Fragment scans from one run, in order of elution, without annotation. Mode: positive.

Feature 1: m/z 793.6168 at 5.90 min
105.069 <10>, 133.085 <8>, 161.096 <8>, 165.087 <14>, 177.114 <8>, 213.126 <8>, 219.088 <8>, 254.155 <9>, 283.131 <8>, 317.250 <8>, 336.251 <9>, 353.224 <8>, 361.229 <11>, 385.231 <31>, 386.232 <10>, 403.273 <10>, 405.197 <8>, 415.259 <8>, 429.254 <14>, 431.210 <13>, 433.293 <100>, 434.291 <25>, 440.216 <8>, 456.134 <9>, 522.194 <10>, 642.805 <9>, 667.377 <10>, 671.966 <8>

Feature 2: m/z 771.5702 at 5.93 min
247.202 <13>, 365.217 <17>, 371.176 <24>, 385.235 <85>, 386.237 <39>, 406.287 <14>, 407.238 <24>, 408.232 <14>, 409.301 <13>, 413.233 <100>, 433.292 <39>, 434.298 <16>, 675.380 <13>, 685.360 <13>, 756.313 <21>, 767.530 <22>, 768.542 <32>, 770.042 <15>

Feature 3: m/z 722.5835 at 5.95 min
129.944 <4>, 140.066 <4>, 153.937 <4>, 210.152 <4>, 219.097 <7>, 247.203 <7>, 248.208 <4>, 291.236 <6>, 321.905 <3>, 341.204 <4>, 343.220 <4>, 347.056 <4>, 357.176 <8>, 359.219 <7>, 361.233 <34>, 362.235 <8>, 363.252 <7>, 375.198 <4>, 379.179 <4>, 385.233 <100>, 386.238 <31>, 387.248 <12>, 389.230 <10>, 437.123 <4>, 641.341 <4>, 683.358 <4>, 693.515 <4>, 705.479 <4>

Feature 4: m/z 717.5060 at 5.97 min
52.931 <6>, 131.083 <5>, 140.142 <6>, 173.020 <6>, 193.103 <5>, 219.100 <11>, 220.105 <6>, 239.042 <6>, 241.081 <10>, 251.177 <5>, 253.078 <8>, 281.113 <7>, 305.150 <5>, 327.230 <5>, 363.189 <22>, 364.188 <7>, 369.244 <6>, 381.199 <25>, 382.208 <9>, 383.217 <10>, 385.232 <100>, 386.237 <17>, 387.247 <9>, 437.206 <6>, 453.323 <6>, 705.490 <7>, 713.750 <7>, 715.403 <7>

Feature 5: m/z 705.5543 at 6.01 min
84.947 <14>, 116.007 <14>, 119.083 <14>, 133.086 <49>, 163.082 <14>, 175.097 <16>, 177.111 <50>, 213.050 <16>, 221.134 <25>, 231.133 <17>, 235.132 <29>, 243.047 <14>, 247.205 <56>, 263.058 <15>, 265.164 <21>, 291.238 <54>, 292.237 <15>, 318.256 <24>, 335.264 <30>, 362.936 <19>, 369.233 <34>, 371.161 <100>, 372.161 <14>, 373.147 <21>, 385.223 <21>, 391.231 <18>, 441.262 <15>, 485.302 <19>

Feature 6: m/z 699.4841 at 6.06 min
131.083 <4>, 149.058 <5>, 150.063 <6>, 179.070 <7>, 191.067 <10>, 214.131 <6>, 215.137 <15>, 216.145 <7>, 231.098 <9>, 232.101 <9>, 241.092 <4>, 267.121 <5>, 273.143 <4>, 277.148 <5>, 341.208 <18>, 342.211 <14>, 349.146 <5>, 350.255 <4>, 359.216 <100>, 360.222 <73>, 361.221 <16>, 362.218 <5>, 363.242 <7>, 367.242 <11>, 375.182 <13>, 381.207 <5>, 385.234 <26>, 386.239 <5>

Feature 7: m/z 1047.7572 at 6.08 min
177.021 <11>, 189.051 <11>, 195.031 <28>, 209.049 <11>, 213.042 <22>, 227.056 <15>, 235.062 <16>, 253.073 <14>, 275.091 <11>, 293.110 <13>, 339.159 <18>, 351.112 <11>, 357.172 <77>, 358.176 <24>, 363.185 <11>, 371.164 <19>, 375.183 <100>, 376.183 <41>, 381.198 <18>, 393.195 <27>, 394.193 <15>, 495.238 <11>, 513.257 <36>, 675.391 <12>, 693.405 <17>, 694.399 <17>, 716.398 <11>, 717.414 <18>

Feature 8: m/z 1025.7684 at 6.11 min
195.031 <46>, 211.024 <10>, 213.043 <30>, 235.063 <13>, 253.076 <15>, 257.105 <21>, 275.114 <15>, 335.184 <12>, 353.196 <21>, 357.173 <66>, 358.179 <39>, 359.173 <14>, 371.165 <11>, 372.224 <9>, 373.164 <10>, 375.183 <100>, 376.187 <22>, 381.201 <14>, 391.175 <8>, 393.194 <19>, 394.194 <9>, 395.169 <21>, 513.245 <17>, 557.311 <16>, 671.419 <14>, 693.398 <19>, 694.406 <11>, 717.422 <9>

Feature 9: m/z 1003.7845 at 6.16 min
235.064 <14>, 239.095 <41>, 240.104 <14>, 245.108 <16>, 257.105 <32>, 258.110 <14>, 275.113 <40>, 335.190 <39>, 353.198 <70>, 357.172 <100>, 358.173 <14>, 359.182 <17>, 371.210 <24>, 373.162 <16>, 375.185 <38>, 376.190 <13>, 377.199 <12>, 393.188 <13>, 395.173 <13>, 535.331 <17>, 557.313 <30>, 653.409 <26>, 667.441 <30>, 671.422 <19>, 672.430 <18>, 689.432 <33>, 690.426 <13>, 691.452 <13>

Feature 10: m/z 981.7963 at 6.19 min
239.095 <74>, 240.098 <9>, 243.085 <14>, 251.094 <12>, 257.105 <100>, 258.112 <22>, 261.102 <10>, 275.112 <43>, 335.188 <85>, 336.189 <21>, 337.202 <13>, 341.206 <10>, 353.199 <81>, 354.201 <31>, 359.211 <16>, 371.208 <37>, 372.210 <17>, 439.234 <21>, 451.244 <10>, 535.332 <23>, 536.334 <18>, 631.429 <13>, 632.413 <12>, 649.438 <13>, 667.446 <86>, 668.449 <34>, 669.447 <14>, 673.461 <16>

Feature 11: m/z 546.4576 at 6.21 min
109.139 <21>, 155.067 <22>, 161.093 <16>, 167.108 <17>, 177.110 <26>, 177.133 <17>, 184.106 <18>, 186.088 <29>, 201.122 <17>, 203.117 <20>, 210.097 <16>, 226.119 <20>, 227.123 <41>, 232.096 <19>, 247.204 <35>, 257.100 <16>, 279.163 <18>, 283.171 <17>, 316.200 <18>, 335.256 <21>, 375.217 <25>, 384.176 <17>, 403.232 <34>, 404.236 <36>, 498.310 <17>, 529.372 <100>, 530.374 <53>, 531.391 <24>

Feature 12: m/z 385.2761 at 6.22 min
96.050 <44>, 131.085 <44>, 147.084 <44>, 157.096 <48>, 185.131 <41>, 200.127 <44>, 207.245 <42>, 211.183 <40>, 218.087 <45>, 218.911 <44>, 219.100 <58>, 240.185 <47>, 241.187 <56>, 248.133 <44>, 257.082 <42>, 277.112 <45>, 280.021 <71>, 289.115 <41>, 301.239 <42>, 315.118 <44>, 318.653 <43>, 319.766 <41>, 329.244 <100>, 346.819 <42>, 367.218 <53>, 380.292 <41>, 381.329 <54>, 383.217 <85>

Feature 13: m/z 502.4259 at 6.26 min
65.938 <16>, 111.039 <16>, 135.122 <17>, 155.063 <22>, 205.195 <17>, 239.109 <20>, 247.083 <23>, 249.159 <18>, 253.153 <26>, 257.104 <18>, 261.147 <21>, 265.173 <17>, 271.146 <16>, 277.088 <18>, 293.217 <18>, 301.212 <17>, 319.229 <18>, 335.191 <24>, 338.943 <19>, 352.165 <17>, 359.205 <36>, 375.070 <19>, 375.184 <43>, 381.179 <17>, 483.353 <18>, 485.346 <100>, 486.346 <41>, 487.334 <19>

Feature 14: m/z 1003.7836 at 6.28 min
211.063 <66>, 225.079 <12>, 229.073 <71>, 247.085 <34>, 257.108 <12>, 335.187 <79>, 341.198 <12>, 353.199 <90>, 354.200 <26>, 357.172 <59>, 359.196 <13>, 371.208 <45>, 375.183 <41>, 377.194 <24>, 381.197 <13>, 383.172 <18>, 391.176 <12>, 393.193 <12>, 507.297 <18>, 529.277 <14>, 653.400 <14>, 667.446 <100>, 668.446 <44>, 671.414 <15>, 689.434 <33>, 690.435 <12>, 691.445 <12>, 695.441 <26>

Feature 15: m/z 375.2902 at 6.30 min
127.004 <20>, 134.071 <20>, 147.048 <18>, 166.994 <31>, 175.152 <18>, 177.016 <20>, 189.045 <24>, 193.042 <19>, 195.094 <22>, 203.176 <23>, 213.166 <20>, 217.153 <19>, 235.037 <33>, 243.059 <22>, 247.184 <20>, 265.189 <19>, 288.135 <18>, 291.163 <22>, 295.123 <20>, 321.259 <20>, 326.700 <19>, 335.193 <20>, 338.892 <27>, 353.200 <26>, 357.177 <100>, 364.701 <19>, 373.237 <29>, 373.267 <20>

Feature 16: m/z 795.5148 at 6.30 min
153.050 <6>, 167.071 <7>, 213.168 <6>, 275.120 <6>, 280.101 <6>, 293.181 <6>, 305.132 <9>, 308.269 <6>, 332.129 <6>, 350.241 <6>, 385.235 <26>, 386.234 <15>, 387.246 <15>, 387.302 <6>, 394.149 <6>, 396.220 <6>, 429.222 <8>, 433.289 <100>, 434.293 <42>, 435.293 <10>, 443.194 <6>, 445.223 <6>, 477.294 <7>, 527.256 <9>, 528.611 <7>, 539.266 <6>, 557.271 <6>, 793.464 <8>

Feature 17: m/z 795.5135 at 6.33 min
107.086 <9>, 147.038 <10>, 224.056 <10>, 234.144 <9>, 239.089 <12>, 327.186 <9>, 363.131 <9>, 375.253 <14>, 385.235 <11>, 416.179 <10>, 431.277 <9>, 432.210 <9>, 433.228 <11>, 433.291 <100>, 434.299 <39>, 435.304 <15>, 450.294 <14>, 457.215 <9>, 465.249 <14>, 483.265 <14>, 487.268 <10>, 591.306 <10>, 598.304 <18>, 616.313 <10>, 679.365 <10>, 703.356 <10>, 763.434 <12>, 793.407 <10>

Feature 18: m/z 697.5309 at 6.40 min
147.082 <15>, 177.093 <16>, 183.124 <17>, 191.067 <20>, 193.081 <25>, 229.080 <62>, 234.141 <17>, 241.076 <14>, 267.186 <15>, 341.206 <22>, 343.214 <18>, 359.216 <65>, 360.218 <32>, 361.235 <77>, 362.240 <17>, 363.250 <52>, 364.278 <19>, 375.247 <16>, 381.197 <58>, 382.202 <17>, 383.218 <19>, 385.179 <26>, 385.234 <100>, 386.238 <17>, 387.241 <30>, 388.248 <16>, 576.316 <17>, 694.475 <15>

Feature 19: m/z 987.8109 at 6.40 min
211.063 <10>, 215.054 <15>, 217.082 <28>, 229.079 <39>, 247.083 <9>, 286.193 <7>, 335.188 <14>, 336.191 <13>, 337.206 <8>, 341.205 <33>, 342.206 <14>, 353.201 <16>, 354.203 <7>, 359.215 <100>, 360.217 <14>, 361.223 <12>, 371.206 <8>, 375.194 <18>, 377.196 <7>, 383.175 <10>, 509.302 <10>, 667.441 <8>, 668.443 <11>, 669.455 <8>, 671.417 <8>, 673.455 <45>, 674.467 <30>, 676.473 <9>

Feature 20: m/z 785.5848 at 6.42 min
141.071 <48>, 207.064 <53>, 207.096 <48>, 263.124 <51>, 275.210 <51>, 277.184 <52>, 278.149 <52>, 287.096 <60>, 301.217 <46>, 311.125 <46>, 334.139 <48>, 337.205 <61>, 337.231 <48>, 346.271 <48>, 375.250 <78>, 376.257 <70>, 385.238 <74>, 386.234 <66>, 387.245 <96>, 420.191 <46>, 421.191 <88>, 423.215 <62>, 433.292 <100>, 441.260 <48>, 447.213 <54>, 479.314 <46>, 651.360 <54>, 783.458 <51>

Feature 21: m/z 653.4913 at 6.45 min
177.121 <7>, 181.158 <2>, 207.098 <59>, 208.095 <3>, 211.062 <2>, 223.092 <3>, 231.096 <3>, 235.101 <2>, 235.130 <9>, 243.087 <2>, 261.102 <4>, 262.223 <2>, 273.104 <2>, 283.117 <2>, 315.107 <2>, 319.225 <6>, 337.234 <100>, 338.238 <24>, 339.239 <6>, 341.205 <4>, 353.203 <3>, 354.203 <3>, 377.190 <3>, 407.178 <2>, 488.715 <2>, 554.636 <2>, 611.348 <3>, 650.461 <3>

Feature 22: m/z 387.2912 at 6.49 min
100.077 <3>, 111.079 <3>, 156.063 <3>, 179.061 <3>, 181.080 <3>, 185.135 <6>, 188.121 <3>, 219.101 <3>, 221.140 <3>, 227.135 <4>, 230.093 <4>, 235.095 <3>, 254.135 <4>, 259.118 <3>, 261.128 <3>, 300.160 <3>, 302.211 <3>, 327.208 <3>, 331.716 <5>, 333.276 <4>, 339.141 <4>, 345.231 <4>, 358.174 <5>, 359.211 <3>, 369.180 <4>, 375.180 <3>, 385.175 <14>, 385.233 <100>

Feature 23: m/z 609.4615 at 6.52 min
60.951 <65>, 132.035 <77>, 162.135 <85>, 173.040 <69>, 181.099 <94>, 185.073 <77>, 209.146 <66>, 213.165 <85>, 217.086 <66>, 257.180 <69>, 261.208 <77>, 266.179 <65>, 270.316 <100>, 272.183 <65>, 287.153 <77>, 288.142 <69>, 291.191 <80>, 293.170 <75>, 301.133 <77>, 307.211 <66>, 308.291 <95>, 347.152 <66>, 353.204 <80>, 355.156 <68>, 389.166 <78>, 497.345 <91>, 606.420 <69>, 607.436 <78>

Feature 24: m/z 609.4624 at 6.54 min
129.074 <50>, 141.055 <48>, 161.088 <37>, 167.089 <44>, 168.061 <51>, 172.018 <38>, 175.152 <43>, 200.101 <48>, 243.124 <50>, 247.124 <39>, 248.962 <42>, 251.145 <42>, 262.090 <39>, 272.115 <36>, 279.193 <43>, 302.184 <42>, 308.296 <100>, 313.160 <41>, 314.884 <52>, 322.240 <42>, 424.199 <41>, 456.252 <39>, 517.292 <41>, 528.232 <40>, 538.638 <42>, 548.294 <37>, 549.142 <45>, 609.462 <62>

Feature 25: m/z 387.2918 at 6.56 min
139.116 <4>, 174.139 <5>, 179.067 <4>, 181.056 <5>, 181.136 <4>, 187.082 <5>, 219.098 <9>, 220.111 <4>, 229.077 <4>, 233.146 <6>, 247.128 <4>, 259.090 <5>, 301.209 <7>, 302.205 <7>, 304.239 <4>, 309.182 <17>, 310.187 <14>, 311.188 <6>, 317.120 <4>, 319.186 <4>, 331.250 <5>, 338.149 <4>, 340.194 <4>, 370.206 <5>, 372.281 <5>, 385.174 <18>, 385.233 <100>, 385.291 <8>

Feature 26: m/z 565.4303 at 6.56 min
145.099 <44>, 147.011 <44>, 154.083 <44>, 155.065 <100>, 171.066 <46>, 173.006 <54>, 199.070 <47>, 199.097 <45>, 207.109 <51>, 227.141 <58>, 245.073 <48>, 251.174 <48>, 289.149 <47>, 301.151 <66>, 310.106 <47>, 319.033 <45>, 319.086 <54>, 337.231 <42>, 377.154 <51>, 392.406 <55>, 393.148 <55>, 399.237 <43>, 409.224 <42>, 463.259 <45>, 533.253 <46>, 553.245 <43>, 563.347 <70>, 563.864 <53>

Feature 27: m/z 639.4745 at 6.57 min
131.081 <74>, 139.074 <73>, 173.090 <100>, 173.127 <71>, 189.061 <87>, 202.131 <90>, 211.066 <71>, 226.086 <77>, 229.078 <94>, 243.059 <79>, 303.119 <68>, 305.156 <71>, 327.226 <82>, 335.179 <77>, 352.173 <84>, 359.014 <71>, 372.177 <73>, 375.197 <74>, 381.235 <73>, 387.254 <74>, 497.258 <69>, 497.469 <69>, 498.286 <69>, 533.261 <69>, 541.284 <95>, 601.360 <68>, 605.359 <71>, 636.331 <68>

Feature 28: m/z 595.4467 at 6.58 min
121.064 <51>, 155.105 <48>, 172.081 <55>, 173.129 <55>, 179.104 <48>, 183.119 <60>, 189.163 <89>, 216.087 <55>, 217.080 <63>, 223.106 <67>, 235.105 <54>, 248.105 <55>, 250.147 <52>, 298.188 <64>, 302.949 <48>, 303.178 <54>, 307.089 <53>, 309.182 <60>, 319.211 <56>, 331.184 <55>, 355.182 <55>, 361.175 <51>, 370.245 <64>, 414.232 <49>, 433.216 <49>, 486.211 <57>, 546.157 <59>, 593.470 <100>

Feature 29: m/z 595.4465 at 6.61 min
109.066 <73>, 145.068 <66>, 151.003 <63>, 157.082 <78>, 165.130 <90>, 190.960 <91>, 270.136 <87>, 273.167 <72>, 274.237 <100>, 293.127 <63>, 294.140 <66>, 295.107 <78>, 307.079 <69>, 309.200 <67>, 324.156 <64>, 335.079 <67>, 374.181 <79>, 385.249 <75>, 391.159 <64>, 393.189 <66>, 396.209 <76>, 407.227 <63>, 471.197 <72>, 501.140 <66>, 519.360 <66>, 551.247 <69>, 551.328 <85>, 567.351 <73>

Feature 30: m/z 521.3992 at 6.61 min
110.058 <68>, 117.065 <88>, 125.027 <80>, 127.047 <77>, 153.015 <70>, 165.086 <70>, 171.062 <84>, 207.113 <68>, 211.018 <66>, 213.126 <70>, 214.117 <70>, 215.088 <71>, 229.095 <84>, 245.099 <91>, 269.136 <73>, 279.147 <100>, 299.138 <77>, 375.229 <80>, 377.248 <70>, 382.107 <71>, 385.191 <73>, 385.235 <88>, 387.252 <84>, 393.192 <70>, 397.165 <82>, 415.173 <82>, 483.577 <86>, 484.843 <75>

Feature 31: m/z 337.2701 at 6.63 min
135.048 <3>, 155.108 <2>, 165.097 <3>, 166.096 <5>, 173.125 <2>, 177.123 <14>, 178.126 <5>, 195.095 <4>, 196.163 <3>, 203.063 <2>, 205.120 <2>, 207.098 <100>, 208.103 <12>, 209.107 <2>, 220.132 <3>, 221.131 <3>, 232.014 <3>, 235.128 <6>, 247.085 <2>, 259.164 <2>, 271.156 <2>, 278.183 <3>, 278.250 <3>, 279.238 <4>, 283.145 <3>, 303.223 <3>, 319.223 <8>, 335.155 <2>

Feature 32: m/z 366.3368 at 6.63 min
119.087 <54>, 128.153 <70>, 133.098 <54>, 141.072 <60>, 149.129 <60>, 155.086 <59>, 157.127 <53>, 164.149 <58>, 166.060 <53>, 183.100 <53>, 183.124 <53>, 191.148 <63>, 193.142 <86>, 210.143 <58>, 225.055 <60>, 234.146 <100>, 260.110 <63>, 265.189 <57>, 270.319 <54>, 278.117 <63>, 286.305 <54>, 291.226 <64>, 321.859 <74>, 331.279 <75>, 341.207 <91>, 347.283 <56>, 363.931 <58>, 364.257 <88>

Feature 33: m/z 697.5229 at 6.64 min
135.078 <54>, 147.116 <66>, 189.089 <48>, 195.130 <51>, 199.042 <49>, 211.068 <48>, 255.168 <49>, 263.049 <65>, 265.200 <57>, 277.185 <48>, 339.659 <48>, 360.227 <53>, 361.235 <100>, 361.282 <57>, 364.280 <48>, 375.113 <53>, 382.213 <58>, 383.993 <66>, 385.235 <48>, 386.191 <57>, 387.123 <51>, 387.254 <99>, 388.245 <75>, 468.820 <49>, 477.204 <80>, 510.342 <60>, 663.276 <51>, 695.257 <58>

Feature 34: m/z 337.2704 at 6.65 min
98.860 <4>, 113.058 <4>, 115.113 <5>, 129.068 <4>, 149.131 <4>, 155.101 <7>, 166.097 <7>, 174.137 <4>, 177.121 <13>, 178.127 <12>, 193.083 <7>, 203.098 <8>, 206.913 <5>, 207.098 <100>, 208.103 <7>, 209.113 <5>, 214.925 <5>, 221.111 <5>, 235.131 <8>, 245.180 <4>, 254.914 <4>, 263.976 <5>, 278.256 <5>, 295.227 <4>, 324.006 <4>, 335.194 <7>, 335.262 <5>, 335.697 <5>

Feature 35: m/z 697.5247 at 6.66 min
148.993 <79>, 159.117 <63>, 207.139 <52>, 208.011 <60>, 216.103 <58>, 229.071 <56>, 240.139 <54>, 241.041 <60>, 243.215 <63>, 246.125 <70>, 267.132 <59>, 275.191 <70>, 277.185 <59>, 279.094 <61>, 343.109 <56>, 361.231 <54>, 366.298 <86>, 385.177 <100>, 387.249 <55>, 410.705 <56>, 428.862 <61>, 447.959 <60>, 489.086 <54>, 596.394 <52>, 612.172 <69>, 652.266 <68>, 657.997 <56>, 694.801 <63>

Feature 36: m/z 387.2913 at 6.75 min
147.120 <12>, 150.102 <12>, 157.099 <13>, 170.957 <14>, 201.029 <14>, 221.172 <12>, 223.090 <20>, 233.109 <19>, 236.173 <14>, 241.071 <12>, 250.174 <29>, 258.115 <14>, 261.206 <92>, 262.176 <100>, 263.178 <15>, 278.207 <28>, 287.103 <12>, 287.167 <12>, 289.184 <13>, 300.975 <12>, 302.207 <18>, 309.185 <12>, 330.283 <20>, 372.285 <33>, 373.288 <18>, 385.179 <16>, 385.235 <43>, 385.290 <20>

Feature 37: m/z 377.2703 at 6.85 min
101.002 <29>, 157.074 <35>, 158.950 <68>, 170.858 <35>, 180.184 <37>, 183.115 <39>, 186.995 <30>, 195.032 <32>, 195.121 <35>, 201.136 <30>, 218.184 <31>, 231.047 <30>, 249.175 <38>, 250.181 <29>, 253.153 <32>, 271.150 <45>, 275.163 <38>, 276.167 <30>, 289.172 <30>, 299.147 <54>, 307.172 <32>, 309.983 <42>, 310.046 <38>, 316.248 <37>, 326.171 <30>, 329.237 <45>, 361.290 <37>, 375.252 <100>

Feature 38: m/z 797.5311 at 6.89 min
128.020 <38>, 195.172 <37>, 222.911 <35>, 239.086 <38>, 269.085 <36>, 288.934 <38>, 297.086 <38>, 303.119 <55>, 319.112 <54>, 323.114 <47>, 375.138 <62>, 390.294 <37>, 391.167 <37>, 404.179 <39>, 415.175 <35>, 437.315 <42>, 443.215 <57>, 469.229 <56>, 471.231 <42>, 551.256 <51>, 581.349 <48>, 599.319 <50>, 709.352 <57>, 751.423 <37>, 763.432 <47>, 793.425 <37>, 795.427 <100>, 795.533 <70>

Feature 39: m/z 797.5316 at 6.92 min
241.108 <31>, 273.081 <38>, 285.110 <29>, 302.812 <35>, 323.101 <34>, 355.187 <30>, 360.174 <30>, 375.143 <41>, 387.251 <42>, 392.155 <37>, 427.201 <33>, 429.189 <31>, 434.269 <32>, 435.283 <36>, 439.326 <38>, 444.213 <39>, 455.198 <33>, 459.195 <42>, 510.319 <32>, 511.228 <36>, 539.268 <44>, 595.292 <50>, 611.329 <33>, 623.276 <33>, 693.377 <30>, 755.379 <33>, 795.427 <100>, 795.658 <31>

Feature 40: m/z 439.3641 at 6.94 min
125.982 <53>, 155.001 <53>, 169.035 <71>, 169.123 <52>, 171.122 <86>, 195.086 <55>, 215.068 <77>, 216.052 <70>, 234.159 <60>, 243.130 <64>, 248.024 <53>, 284.066 <57>, 309.284 <62>, 323.067 <60>, 323.189 <52>, 327.232 <100>, 332.184 <69>, 344.089 <69>, 354.822 <52>, 356.166 <70>, 359.188 <62>, 363.304 <61>, 375.672 <58>, 377.023 <62>, 397.168 <58>, 407.825 <56>, 437.189 <71>, 437.240 <83>

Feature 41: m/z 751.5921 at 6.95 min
149.055 <6>, 181.016 <6>, 182.078 <6>, 199.028 <6>, 204.148 <7>, 213.093 <8>, 213.114 <6>, 251.143 <6>, 285.137 <7>, 286.190 <6>, 302.205 <7>, 305.157 <7>, 328.098 <6>, 350.118 <7>, 377.174 <6>, 379.881 <8>, 387.249 <100>, 388.253 <17>, 389.219 <6>, 389.262 <25>, 390.222 <6>, 390.263 <11>, 390.305 <13>, 411.059 <6>, 419.177 <6>, 430.218 <6>, 450.295 <6>, 591.349 <7>

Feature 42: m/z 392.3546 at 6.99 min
51.954 <32>, 92.053 <27>, 149.024 <35>, 181.046 <27>, 215.080 <25>, 217.101 <25>, 221.179 <25>, 225.116 <27>, 231.163 <25>, 260.155 <26>, 261.207 <27>, 262.175 <38>, 264.024 <27>, 275.062 <30>, 277.111 <28>, 280.135 <32>, 282.264 <28>, 290.930 <26>, 302.206 <26>, 303.213 <29>, 304.212 <27>, 312.149 <27>, 325.156 <27>, 329.253 <40>, 373.308 <35>, 389.262 <30>, 390.270 <68>, 390.295 <100>

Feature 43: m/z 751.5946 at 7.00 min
158.104 <9>, 178.054 <9>, 201.089 <9>, 221.117 <9>, 235.196 <8>, 237.062 <9>, 259.090 <8>, 268.174 <9>, 331.130 <9>, 339.175 <9>, 385.169 <9>, 387.250 <100>, 388.253 <29>, 389.263 <23>, 390.293 <13>, 394.860 <9>, 401.958 <10>, 406.211 <11>, 432.107 <9>, 466.298 <9>, 471.288 <8>, 500.195 <9>, 554.684 <10>, 649.391 <9>, 655.298 <11>, 674.419 <9>, 748.584 <9>, 749.443 <16>

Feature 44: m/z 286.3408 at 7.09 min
105.889 <30>, 120.127 <36>, 143.083 <40>, 164.966 <37>, 168.087 <41>, 176.102 <36>, 202.137 <35>, 207.156 <37>, 213.163 <42>, 216.184 <34>, 218.032 <40>, 220.930 <52>, 229.053 <44>, 243.128 <44>, 248.156 <50>, 268.298 <41>, 277.201 <33>, 284.332 <100>

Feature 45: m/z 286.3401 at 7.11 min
95.085 <24>, 97.103 <21>, 117.067 <23>, 131.889 <20>, 136.988 <18>, 140.953 <17>, 170.097 <21>, 173.132 <22>, 177.080 <24>, 184.984 <20>, 191.183 <18>, 205.033 <21>, 210.103 <20>, 222.219 <20>, 225.097 <31>, 230.912 <21>, 235.147 <21>, 239.954 <25>, 240.225 <18>, 250.301 <25>, 251.095 <22>, 252.915 <21>, 253.113 <19>, 255.050 <20>, 260.145 <26>, 274.098 <24>, 284.297 <41>, 284.327 <100>

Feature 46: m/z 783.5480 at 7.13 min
135.054 <11>, 167.061 <12>, 194.055 <11>, 301.185 <11>, 351.254 <10>, 355.186 <12>, 363.265 <12>, 376.266 <10>, 385.247 <11>, 387.248 <16>, 389.260 <26>, 390.225 <11>, 390.263 <15>, 392.308 <14>, 393.311 <17>, 408.057 <12>, 417.298 <100>, 418.297 <33>, 419.301 <13>, 456.842 <13>, 490.255 <10>, 629.321 <14>, 667.231 <12>, 673.724 <10>, 779.438 <16>, 779.536 <12>, 780.436 <14>, 781.448 <45>

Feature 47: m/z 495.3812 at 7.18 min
121.021 <13>, 121.060 <14>, 156.828 <12>, 205.059 <14>, 225.076 <14>, 238.163 <12>, 244.178 <12>, 249.144 <12>, 251.150 <12>, 255.919 <12>, 259.049 <12>, 283.108 <20>, 288.921 <14>, 290.889 <12>, 291.090 <12>, 303.307 <14>, 307.185 <100>, 308.190 <39>, 309.199 <31>, 359.193 <12>, 365.208 <14>, 369.245 <14>, 396.800 <13>, 410.825 <14>, 417.295 <21>, 453.293 <20>, 492.336 <14>, 493.330 <11>

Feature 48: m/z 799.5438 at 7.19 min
91.866 <21>, 138.027 <28>, 154.098 <21>, 211.059 <18>, 213.131 <19>, 217.128 <18>, 247.089 <19>, 263.094 <18>, 283.208 <18>, 288.937 <19>, 319.105 <20>, 333.122 <22>, 337.158 <20>, 359.150 <21>, 360.182 <19>, 376.182 <21>, 405.272 <18>, 447.206 <27>, 471.196 <29>, 475.248 <23>, 495.325 <19>, 511.226 <34>, 531.243 <23>, 639.363 <32>, 669.357 <20>, 733.420 <22>, 765.453 <32>, 797.450 <100>

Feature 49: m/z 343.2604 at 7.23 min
117.071 <57>, 141.073 <71>, 149.135 <85>, 157.097 <52>, 163.069 <56>, 171.048 <64>, 173.903 <57>, 178.997 <56>, 185.101 <48>, 189.026 <63>, 200.000 <53>, 215.099 <77>, 232.918 <60>, 242.103 <69>, 249.181 <55>, 256.103 <73>, 256.173 <52>, 267.194 <100>, 279.162 <51>, 285.069 <65>, 292.180 <65>, 297.164 <55>, 299.196 <67>, 308.202 <49>, 309.210 <55>, 313.082 <67>, 318.884 <48>, 341.264 <64>

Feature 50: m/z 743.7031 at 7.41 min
131.085 <8>, 135.120 <7>, 143.060 <7>, 179.104 <7>, 187.113 <13>, 191.147 <7>, 192.150 <7>, 197.957 <8>, 205.119 <6>, 221.191 <7>, 262.174 <8>, 270.932 <7>, 281.202 <7>, 294.697 <7>, 321.313 <7>, 351.423 <7>, 374.302 <100>, 375.304 <40>, 376.312 <29>, 377.323 <9>, 392.319 <17>, 393.310 <13>, 394.314 <7>, 413.225 <7>, 417.287 <7>, 482.090 <7>, 523.282 <7>, 724.434 <8>

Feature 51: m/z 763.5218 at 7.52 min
145.099 <9>, 146.070 <9>, 186.142 <10>, 190.130 <9>, 262.174 <26>, 263.090 <9>, 263.183 <17>, 264.225 <9>, 267.162 <14>, 285.173 <9>, 303.189 <10>, 332.206 <9>, 341.168 <9>, 359.154 <12>, 374.297 <20>, 391.242 <14>, 392.312 <100>, 393.320 <39>, 441.232 <11>, 469.257 <14>, 476.995 <9>, 485.250 <15>, 495.365 <11>, 523.272 <10>, 578.329 <9>, 621.356 <11>, 699.387 <10>, 718.381 <11>

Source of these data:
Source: Cyanobacteria
Acquired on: maXis
Preparation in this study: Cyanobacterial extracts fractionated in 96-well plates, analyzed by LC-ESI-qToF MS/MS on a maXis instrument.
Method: LC-ESI-qToF MS/MS, maXis
Data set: Cyanobacteria
Accession: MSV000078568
